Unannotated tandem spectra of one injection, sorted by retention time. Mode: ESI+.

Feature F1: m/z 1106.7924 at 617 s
Mass:
307.2670 308.2703 133.0875 177.1145 309.2792 89.0619 351.2932 263.2400 289.2569 333.2836
Height:
1.000 0.221 0.132 0.067 0.067 0.039 0.038 0.036 0.028 0.026

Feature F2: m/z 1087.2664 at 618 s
Mass:
307.2669 308.2707 133.0877 309.2800 177.1147 89.0618 1085.2493 263.2399 351.2939 1084.7510
Height:
1.000 0.217 0.146 0.083 0.077 0.047 0.041 0.037 0.036 0.032

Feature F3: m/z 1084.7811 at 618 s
Mass:
307.2669 308.2709 133.0878 177.1145 309.2793 263.2405 89.0617 351.2937 245.2289 289.2565
Height:
1.000 0.216 0.132 0.081 0.066 0.044 0.039 0.035 0.026 0.023

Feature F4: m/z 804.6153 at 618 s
Mass:
307.2671 184.0757 308.2702 133.0872 309.2787 165.0933 376.3248 263.2402 245.2293 177.1142
Height:
1.000 0.554 0.198 0.074 0.058 0.057 0.049 0.045 0.041 0.035

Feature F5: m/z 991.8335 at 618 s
Mass:
307.2669 308.2703 133.0876 309.2808 263.2399 245.2294 177.1144 89.0621 413.3302 151.0987
Height:
1.000 0.220 0.124 0.109 0.101 0.056 0.052 0.036 0.032 0.031

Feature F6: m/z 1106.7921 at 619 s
Mass:
307.2671 308.2704 133.0876 177.1143 309.2794 351.2940 89.0618 263.2403 333.2822 289.2560
Height:
1.000 0.220 0.130 0.072 0.063 0.042 0.038 0.035 0.032 0.031

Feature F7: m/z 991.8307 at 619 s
Mass:
307.2674 308.2707 133.0875 309.2816 263.2411 245.2293 177.1147 413.3320 89.0619 151.0994
Height:
1.000 0.210 0.116 0.111 0.100 0.064 0.055 0.042 0.034 0.034

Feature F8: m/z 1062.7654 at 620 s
Mass:
307.2672 308.2709 133.0879 177.1150 309.2795 1060.7391 89.0623 1061.2366 283.2665 263.2410
Height:
1.000 0.208 0.164 0.081 0.076 0.062 0.050 0.048 0.038 0.037

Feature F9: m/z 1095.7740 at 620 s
Mass:
307.2672 308.2705 133.0878 177.1147 309.2806 89.0620 263.2410 351.2952 333.2831 289.2576
Height:
1.000 0.217 0.146 0.080 0.071 0.041 0.038 0.038 0.029 0.028

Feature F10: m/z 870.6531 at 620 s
Mass:
307.2671 308.2710 133.0880 309.2805 177.1145 283.2672 263.2400 245.2294 89.0617 195.1252
Height:
1.000 0.228 0.140 0.096 0.071 0.065 0.055 0.047 0.044 0.039

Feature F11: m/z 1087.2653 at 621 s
Mass:
307.2670 308.2704 133.0880 309.2793 177.1148 1085.2474 1084.7466 89.0621 351.2943 1085.7517
Height:
1.000 0.219 0.141 0.084 0.073 0.051 0.045 0.041 0.035 0.035

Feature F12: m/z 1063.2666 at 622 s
Mass:
307.2670 308.2707 133.0881 177.1144 309.2792 1061.2388 1060.7354 263.2399 89.0621 283.2663
Height:
1.000 0.221 0.148 0.078 0.068 0.047 0.045 0.037 0.037 0.035

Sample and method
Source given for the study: food metagenome
Mass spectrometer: maXis
Preparation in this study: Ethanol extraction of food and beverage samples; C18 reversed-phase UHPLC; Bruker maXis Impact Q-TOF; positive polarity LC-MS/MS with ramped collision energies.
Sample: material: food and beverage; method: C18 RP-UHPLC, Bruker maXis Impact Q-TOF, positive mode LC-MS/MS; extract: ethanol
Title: Global Foodomics dataset 3500
